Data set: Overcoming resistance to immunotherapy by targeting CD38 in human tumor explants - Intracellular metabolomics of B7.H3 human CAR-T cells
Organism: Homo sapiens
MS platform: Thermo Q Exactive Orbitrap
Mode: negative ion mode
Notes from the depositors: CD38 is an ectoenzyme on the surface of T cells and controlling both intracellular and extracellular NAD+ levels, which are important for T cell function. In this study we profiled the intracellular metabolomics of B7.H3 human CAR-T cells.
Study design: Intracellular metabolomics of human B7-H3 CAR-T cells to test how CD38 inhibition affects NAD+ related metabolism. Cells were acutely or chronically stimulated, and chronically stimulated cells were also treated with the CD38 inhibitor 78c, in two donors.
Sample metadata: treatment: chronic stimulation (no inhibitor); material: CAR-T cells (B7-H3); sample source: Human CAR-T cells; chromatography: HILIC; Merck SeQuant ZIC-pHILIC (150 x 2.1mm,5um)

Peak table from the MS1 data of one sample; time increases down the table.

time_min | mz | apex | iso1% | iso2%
3.42 | 89.024 | 7.1e5 | - | -
3.42 | 217.035 | 5.1e5 | - | -
3.42 | 168.030 | 3.2e5 | - | -
3.42 | 119.035 | 2.4e5 | - | -
3.44 | 124.991 | 1.1e6 | - | -
3.44 | 135.030 | 8.2e5 | - | -
3.44 | 117.019 | 6.5e5 | - | -
3.44 | 161.009 | 3.7e5 | - | -
3.44 | 71.014 | 3.5e5 | - | -
3.52 | 139.076 | 2.5e5 | - | -
3.52 | 270.061 | 2.0e5 | - | -
3.56 | 194.065 | 2.5e5 | - | -
3.58 | 284.041 | 9.3e5 | 12 | -
3.58 | 87.045 | 8.4e5 | - | -
3.58 | 203.019 | 4.2e5 | - | -
3.58 | 355.067 | 2.6e5 | - | -
3.60 | 125.072 | 2.6e5 | - | -
3.60 | 325.020 | 2.4e5 | - | -
3.64 | 132.056 | 2.0e6 | - | -
3.64 | 121.052 | 2.0e6 | - | -
3.64 | 136.051 | 1.8e6 | - | -
3.64 | 163.062 | 1.7e6 | - | -
3.64 | 122.036 | 1.7e6 | - | -
3.64 | 148.051 | 1.7e6 | - | -
3.64 | 83.025 | 1.6e6 | - | -
3.64 | 131.036 | 1.4e6 | - | -
3.64 | 134.036 | 1.4e6 | - | -
3.64 | 124.051 | 1.1e6 | - | -
3.64 | 91.030 | 1.1e6 | - | -
3.64 | 175.062 | 1.0e6 | - | -
3.64 | 82.041 | 9.6e5 | - | -
3.64 | 95.025 | 9.4e5 | - | -
3.64 | 125.035 | 9.2e5 | - | -
3.64 | 133.052 | 9.0e5 | - | -
3.64 | 108.020 | 8.9e5 | - | -
3.64 | 150.067 | 8.7e5 | - | -
3.64 | 118.041 | 8.5e5 | - | -
3.64 | 120.056 | 8.2e5 | - | -
3.64 | 111.020 | 7.9e5 | - | -
3.64 | 171.067 | 7.9e5 | - | -
3.64 | 107.025 | 7.7e5 | - | -
3.64 | 157.052 | 7.5e5 | - | -
3.64 | 110.036 | 7.2e5 | - | -
3.64 | 92.025 | 6.9e5 | - | -
3.64 | 97.040 | 6.9e5 | - | -
3.64 | 159.067 | 6.7e5 | - | -
3.64 | 162.067 | 6.4e5 | - | -
3.64 | 232.924 | 6.4e5 | - | -
3.64 | 111.056 | 6.2e5 | - | -
3.64 | 147.067 | 6.1e5 | - | -
3.64 | 113.035 | 5.9e5 | - | -
3.64 | 164.046 | 5.9e5 | - | -
3.64 | 166.062 | 5.8e5 | - | -
3.64 | 126.019 | 5.8e5 | - | -
3.64 | 189.078 | 5.6e5 | - | -
3.64 | 161.047 | 5.6e5 | - | -
3.64 | 81.046 | 5.3e5 | - | -
3.64 | 130.041 | 5.2e5 | - | -
3.64 | 186.078 | 4.7e5 | - | -
3.64 | 123.020 | 4.4e5 | - | -
3.64 | 187.062 | 4.3e5 | - | -
3.64 | 173.083 | 4.2e5 | - | -
3.64 | 105.046 | 4.2e5 | - | -
3.64 | 150.031 | 4.2e5 | - | -
3.64 | 160.051 | 4.1e5 | - | -
3.64 | 108.056 | 4.1e5 | - | -
3.64 | 173.046 | 3.9e5 | - | -
3.64 | 178.062 | 3.6e5 | - | -
3.64 | 214.073 | 3.6e5 | - | -
3.64 | 146.036 | 3.6e5 | - | -
3.64 | 96.009 | 3.6e5 | - | -
3.64 | 198.078 | 3.4e5 | - | -
3.64 | 172.062 | 3.0e5 | - | -
3.64 | 180.077 | 2.8e5 | - | -
3.64 | 112.015 | 2.5e5 | - | -
3.64 | 159.031 | 2.4e5 | - | -
3.64 | 223.072 | 2.2e5 | - | -
3.64 | 189.040 | 2.2e5 | - | -
3.64 | 174.067 | 2.1e5 | - | -
3.64 | 112.004 | 2.0e5 | - | -
3.66 | 299.040 | 3.1e5 | - | -
3.66 | 313.056 | 2.5e5 | - | -
3.68 | 221.030 | 4.2e5 | - | -
3.69 | 243.050 | 1.2e6 | 12 | -
3.69 | 225.051 | 5.7e5 | - | -
3.71 | 145.014 | 1.9e6 | 6 | -
3.71 | 315.046 | 4.7e5 | - | -
3.71 | 420.991 | 2.3e5 | - | -
3.71 | 393.023 | 1.9e5 | - | -
3.73 | 168.066 | 6.5e5 | - | -
3.75 | 154.014 | 1.3e6 | - | -
3.75 | 124.004 | 3.9e5 | - | -
3.77 | 83.014 | 2.8e5 | - | -
3.79 | 73.029 | 9.3e5 | - | -
3.81 | 359.042 | 4.1e5 | - | -
3.81 | 133.991 | 2.3e5 | - | -
3.81 | 251.912 | 1.9e5 | - | -
3.83 | 115.003 | 7.8e5 | - | -
3.83 | 247.045 | 4.6e5 | - | -
3.85 | 136.051 | 1.9e6 | - | -
3.85 | 131.036 | 1.9e6 | - | -
3.85 | 133.052 | 1.6e6 | - | -
3.85 | 137.035 | 1.5e6 | - | -
3.85 | 118.041 | 1.5e6 | - | -
3.85 | 175.062 | 1.4e6 | - | -
3.85 | 125.035 | 1.3e6 | - | -
3.85 | 232.924 | 1.3e6 | - | -
3.85 | 171.067 | 1.3e6 | - | -
3.85 | 111.020 | 1.3e6 | - | -
3.85 | 157.052 | 1.2e6 | - | -
3.85 | 83.025 | 1.2e6 | - | -
3.85 | 124.051 | 1.2e6 | - | -
3.85 | 120.056 | 1.2e6 | - | -
3.85 | 150.067 | 1.1e6 | - | -
3.85 | 119.025 | 1.1e6 | - | -
3.85 | 147.067 | 1.0e6 | - | -
3.85 | 159.067 | 1.0e6 | - | -
3.85 | 166.062 | 9.8e5 | - | -
3.85 | 189.078 | 9.7e5 | - | -
3.85 | 149.047 | 9.5e5 | - | -
3.85 | 150.031 | 9.3e5 | - | -
3.85 | 162.067 | 9.1e5 | - | -
3.85 | 107.025 | 9.1e5 | - | -
3.85 | 161.047 | 9.0e5 | - | -
3.85 | 164.046 | 8.9e5 | - | -
3.85 | 108.020 | 8.8e5 | - | -
3.85 | 177.078 | 8.5e5 | - | -
3.85 | 110.036 | 8.3e5 | - | -
3.85 | 130.041 | 8.1e5 | - | -
3.85 | 91.030 | 8.1e5 | - | -
3.85 | 95.025 | 8.1e5 | - | -
3.85 | 123.020 | 8.1e5 | - | -
3.85 | 187.062 | 7.9e5 | - | -
3.85 | 153.030 | 7.7e5 | - | -
3.85 | 202.073 | 7.7e5 | - | -
3.85 | 82.041 | 7.3e5 | - | -
3.85 | 113.035 | 7.1e5 | - | -
3.85 | 186.078 | 6.7e5 | - | -
3.85 | 178.062 | 6.5e5 | - | -
3.85 | 214.073 | 6.3e5 | - | -
3.85 | 173.047 | 6.3e5 | - | -
3.85 | 138.067 | 6.1e5 | - | -
3.85 | 172.063 | 6.1e5 | - | -
3.85 | 105.046 | 6.0e5 | - | -
3.85 | 176.046 | 5.9e5 | - | -
3.85 | 146.036 | 5.9e5 | - | -
3.85 | 120.020 | 5.9e5 | - | -
3.85 | 160.051 | 5.8e5 | - | -
3.85 | 198.078 | 5.7e5 | - | -
3.85 | 194.057 | 5.4e5 | - | -
3.85 | 99.020 | 5.2e5 | - | -
3.85 | 87.009 | 5.2e5 | - | -
3.85 | 135.020 | 5.1e5 | - | -
3.85 | 97.041 | 5.0e5 | - | -
3.85 | 177.041 | 4.9e5 | - | -
3.85 | 114.019 | 4.9e5 | - | -
3.85 | 162.031 | 4.8e5 | - | -
3.85 | 165.041 | 4.7e5 | - | -
3.85 | 204.051 | 4.7e5 | - | -
3.85 | 173.083 | 4.6e5 | - | -
3.85 | 188.057 | 4.5e5 | - | -
3.85 | 92.025 | 4.5e5 | - | -
3.85 | 203.057 | 4.5e5 | - | -
3.85 | 201.078 | 4.3e5 | - | -
3.85 | 167.057 | 4.2e5 | - | -
3.85 | 195.052 | 4.2e5 | - | -
3.85 | 200.057 | 4.0e5 | - | -
3.85 | 155.046 | 4.0e5 | - | -
3.85 | 213.051 | 3.9e5 | - | -
3.85 | 184.061 | 3.9e5 | - | -
3.85 | 200.094 | 3.8e5 | - | -
3.85 | 139.015 | 3.7e5 | - | -
3.85 | 158.047 | 3.7e5 | - | -
3.85 | 180.078 | 3.6e5 | - | -
3.85 | 112.040 | 3.6e5 | - | -
3.85 | 146.072 | 3.6e5 | - | -
3.85 | 147.031 | 3.5e5 | - | -
3.85 | 158.036 | 3.5e5 | - | -
3.85 | 241.083 | 3.3e5 | - | -
3.85 | 136.015 | 3.3e5 | - | -
3.85 | 183.041 | 3.3e5 | - | -
3.85 | 185.083 | 3.2e5 | - | -
3.85 | 174.067 | 3.2e5 | - | -
3.85 | 159.031 | 3.1e5 | - | -
3.85 | 215.056 | 3.1e5 | - | -
3.85 | 164.083 | 3.0e5 | - | -
3.85 | 208.072 | 3.0e5 | - | -
3.85 | 210.078 | 3.0e5 | - | -
3.85 | 255.099 | 2.9e5 | - | -
3.85 | 213.089 | 2.8e5 | - | -
3.85 | 124.040 | 2.7e5 | - | -
3.85 | 90.010 | 2.6e5 | - | -
3.85 | 181.025 | 2.4e5 | - | -
3.85 | 196.062 | 2.4e5 | - | -
3.85 | 112.999 | 2.3e5 | - | -
3.85 | 144.020 | 2.2e5 | - | -
3.85 | 205.036 | 2.1e5 | - | -
3.85 | 269.078 | 2.1e5 | - | -
3.85 | 267.099 | 2.0e5 | - | -
3.85 | 182.093 | 1.9e5 | - | -
3.87 | 194.049 | 7.9e5 | - | -
3.87 | 332.024 | 1.9e5 | - | -
3.87 | 336.083 | 1.9e5 | - | -
3.89 | 124.004 | 2.7e5 | - | -
3.91 | 228.051 | 1.1e6 | 10 | -
3.91 | 227.067 | 9.8e5 | - | -
3.91 | 185.009 | 8.9e5 | - | -
3.95 | 224.020 | 5.6e5 | - | -
3.95 | 277.056 | 2.8e5 | - | -
3.97 | 258.061 | 4.6e5 | - | -
4.02 | 100.985 | 1.2e6 | - | -
4.02 | 429.027 | 5.3e5 | - | -
4.02 | 597.168 | 3.0e5 | - | -
4.02 | 192.033 | 2.9e5 | - | -
4.02 | 289.101 | 2.8e5 | - | -
4.02 | 309.072 | 1.9e5 | - | -
4.04 | 339.083 | 2.2e5 | - | -
4.06 | 76.970 | 1.7e6 | - | -
4.06 | 139.051 | 1.2e6 | 7 | -
4.06 | 194.045 | 7.1e5 | - | -
4.06 | 241.046 | 6.3e5 | 12 | -
4.06 | 267.062 | 3.1e5 | - | -
4.06 | 132.056 | 2.9e5 | - | -
4.06 | 123.051 | 1.8e5 | - | -
4.08 | 229.082 | 1.7e6 | 11 | -
4.08 | 115.040 | 7.8e5 | - | -
4.08 | 167.046 | 6.0e5 | - | -
4.08 | 88.988 | 2.8e5 | - | -
4.08 | 155.082 | 2.7e5 | - | -
4.10 | 217.022 | 2.1e5 | - | -
4.10 | 455.023 | 2.0e5 | - | -
4.12 | 198.040 | 5.5e5 | - | -
4.12 | 123.051 | 2.0e5 | - | -
4.12 | 108.033 | 1.9e5 | - | -
4.14 | 230.066 | 1.5e6 | 10 | -
4.14 | 256.065 | 1.4e6 | - | -
4.14 | 170.046 | 1.0e6 | 7 | -
4.14 | 96.977 | 8.2e5 | - | -
4.14 | 486.136 | 5.1e5 | 21 | -
4.14 | 437.013 | 4.4e5 | 22 | -
4.14 | 533.113 | 3.1e5 | - | -
4.14 | 122.048 | 2.2e5 | - | -
4.14 | 281.077 | 2.1e5 | - | -
4.14 | 93.046 | 2.0e5 | - | -
4.14 | 107.061 | 1.8e5 | - | -
4.24 | 413.084 | 2.5e5 | - | -
4.24 | 257.066 | 2.2e5 | - | -
4.24 | 124.053 | 2.0e5 | - | -
4.26 | 283.029 | 4.3e5 | - | -
4.26 | 366.121 | 3.5e5 | - | -
4.26 | 655.127 | 2.3e5 | - | -
4.27 | 178.051 | 9.5e5 | 10 | -
4.27 | 133.040 | 8.3e5 | - | -
4.27 | 367.105 | 7.7e5 | 18 | -
4.27 | 409.079 | 1.9e5 | - | -
4.29 | 154.998 | 1.9e6 | 7 | -
4.29 | 285.025 | 1.3e6 | 13 | -
4.29 | 394.965 | 6.5e5 | 18 | -
4.29 | 195.041 | 6.1e5 | - | -
4.29 | 241.035 | 5.8e5 | - | -
4.29 | 443.111 | 5.0e5 | 20 | -
4.29 | 532.141 | 4.6e5 | - | -
4.29 | 399.057 | 3.3e5 | - | -
4.29 | 359.036 | 3.2e5 | - | -
4.29 | 103.040 | 2.7e5 | - | -
4.29 | 395.063 | 2.3e5 | - | -
4.29 | 371.126 | 2.2e5 | - | -
4.29 | 379.068 | 2.0e5 | - | -
4.31 | 153.990 | 3.9e5 | - | -
4.33 | 607.171 | 2.5e5 | - | -
4.35 | 103.003 | 1.1e6 | - | -
4.35 | 132.056 | 8.9e5 | - | -
4.35 | 163.062 | 6.2e5 | - | -
4.35 | 145.052 | 6.2e5 | - | -
4.35 | 121.052 | 5.2e5 | - | -
4.35 | 148.051 | 4.9e5 | - | -
4.35 | 171.067 | 4.5e5 | - | -
4.35 | 232.924 | 3.8e5 | - | -
4.35 | 157.052 | 3.3e5 | - | -
4.35 | 175.062 | 3.1e5 | - | -
4.35 | 147.067 | 2.4e5 | - | -
4.35 | 177.078 | 2.2e5 | - | -
4.37 | 141.067 | 1.4e6 | 7 | -
4.37 | 193.061 | 8.8e5 | 16 | -
4.37 | 238.035 | 5.3e5 | - | -
4.39 | 87.009 | 1.6e6 | - | -
4.39 | 134.047 | 4.7e5 | 18 | -
4.39 | 374.099 | 2.5e5 | - | -
4.39 | 224.104 | 2.4e5 | - | -
4.39 | 146.036 | 2.1e5 | - | -
4.43 | 477.099 | 3.4e5 | - | -
4.43 | 351.102 | 2.0e5 | - | -
4.45 | 208.028 | 4.8e5 | - | -
4.49 | 95.980 | 1.2e6 | - | -
4.49 | 103.999 | 3.3e5 | - | -
4.49 | 369.046 | 2.1e5 | - | -
4.53 | 228.051 | 6.8e5 | - | -
4.53 | 142.014 | 3.2e5 | - | -
4.55 | 147.067 | 2.0e6 | - | -
4.55 | 130.041 | 1.9e6 | - | -
4.55 | 150.067 | 1.9e6 | - | -
4.55 | 232.924 | 1.8e6 | - | -
4.55 | 202.073 | 1.7e6 | - | -
4.55 | 119.025 | 1.7e6 | - | -
4.55 | 189.078 | 1.7e6 | - | -
4.55 | 161.047 | 1.7e6 | - | -
4.55 | 162.067 | 1.6e6 | - | -
4.55 | 177.078 | 1.6e6 | - | -
4.55 | 149.046 | 1.5e6 | - | -
4.55 | 139.051 | 1.4e6 | - | -
4.55 | 187.062 | 1.4e6 | - | -
4.55 | 124.051 | 1.4e6 | - | -
4.55 | 154.947 | 1.4e6 | - | -
4.55 | 166.062 | 1.3e6 | - | -
4.55 | 125.035 | 1.3e6 | - | -
4.55 | 172.062 | 1.3e6 | - | -
4.55 | 164.046 | 1.2e6 | - | -
4.55 | 198.078 | 1.2e6 | - | -
4.55 | 152.046 | 1.1e6 | - | -
4.55 | 173.083 | 1.1e6 | - | -
4.55 | 160.051 | 1.1e6 | - | -
4.55 | 146.036 | 1.1e6 | - | -
4.55 | 178.062 | 1.1e6 | - | -
4.55 | 218.103 | 1.1e6 | - | -
4.55 | 229.134 | 1.0e6 | - | -
4.55 | 138.067 | 1.0e6 | - | -
4.55 | 173.046 | 1.0e6 | - | -
4.55 | 200.094 | 1.0e6 | - | -
4.55 | 150.031 | 1.0e6 | - | -
4.55 | 214.073 | 1.0e6 | - | -
4.55 | 91.030 | 9.8e5 | - | -
4.55 | 201.078 | 9.4e5 | - | -
4.55 | 108.020 | 9.3e5 | - | -
4.55 | 105.046 | 9.2e5 | - | -
4.55 | 123.020 | 8.9e5 | - | -
4.55 | 111.020 | 8.5e5 | - | -
4.55 | 225.089 | 8.4e5 | - | -
4.55 | 184.062 | 8.4e5 | - | -
4.55 | 211.024 | 8.2e5 | - | -
4.55 | 188.057 | 8.1e5 | - | -
4.55 | 153.030 | 7.9e5 | - | -
4.55 | 176.046 | 7.7e5 | - | -
4.55 | 110.036 | 7.7e5 | - | -
4.55 | 149.035 | 7.7e5 | - | -
4.55 | 120.020 | 7.6e5 | - | -
4.55 | 158.047 | 7.5e5 | - | -
4.55 | 162.031 | 7.2e5 | - | -
4.55 | 200.057 | 6.9e5 | - | -
4.55 | 113.035 | 6.9e5 | - | -
4.55 | 177.041 | 6.8e5 | - | -
4.55 | 135.020 | 6.7e5 | - | -
4.55 | 241.084 | 6.4e5 | - | -
4.55 | 185.083 | 6.2e5 | - | -
4.55 | 158.036 | 6.1e5 | - | -
4.55 | 199.072 | 6.0e5 | - | -
4.55 | 155.046 | 6.0e5 | - | -
4.55 | 95.025 | 6.0e5 | - | -
4.55 | 127.051 | 5.9e5 | - | -
4.55 | 159.031 | 5.6e5 | - | -
4.55 | 215.067 | 5.6e5 | - | -
4.55 | 164.083 | 5.4e5 | - | -
4.55 | 194.093 | 5.3e5 | - | -
4.55 | 97.040 | 5.3e5 | - | -
4.55 | 180.077 | 5.2e5 | - | -
4.55 | 196.072 | 4.8e5 | - | -
4.55 | 199.062 | 4.7e5 | - | -
4.55 | 185.046 | 4.4e5 | - | -
4.55 | 189.041 | 4.4e5 | - | -
4.55 | 188.093 | 4.3e5 | - | -
4.55 | 92.025 | 4.2e5 | - | -
4.55 | 215.056 | 4.1e5 | - | -
4.55 | 86.025 | 4.1e5 | - | -
4.55 | 259.094 | 4.1e5 | - | -
4.55 | 219.051 | 4.0e5 | - | -
4.55 | 164.057 | 3.9e5 | - | -
4.55 | 155.035 | 3.7e5 | - | -
4.55 | 173.957 | 3.6e5 | - | -
4.55 | 208.072 | 3.5e5 | - | -
4.55 | 137.072 | 3.3e5 | - | -
4.55 | 139.015 | 3.2e5 | - | -
4.55 | 96.009 | 3.1e5 | - | -
4.55 | 210.052 | 3.0e5 | - | -
4.55 | 296.088 | 2.7e5 | - | -
4.55 | 294.110 | 2.7e5 | - | -
4.55 | 112.004 | 2.3e5 | - | -
4.55 | 144.020 | 2.3e5 | - | -
4.55 | 115.999 | 2.3e5 | - | -
4.55 | 288.109 | 2.2e5 | - | -
4.55 | 310.105 | 2.2e5 | - | -
4.55 | 240.099 | 2.1e5 | - | -
4.56 | 404.047 | 2.5e5 | - | -
4.56 | 243.014 | 2.1e5 | - | -
4.58 | 145.014 | 8.7e5 | - | -
4.60 | 115.003 | 1.9e6 | - | -
4.60 | 112.051 | 1.3e6 | - | -
4.62 | 309.022 | 1.2e6 | - | -
4.62 | 169.014 | 1.2e6 | - | -
4.62 | 315.035 | 5.5e5 | - | -
4.62 | 303.035 | 5.3e5 | - | -
4.62 | 289.045 | 3.1e5 | - | -
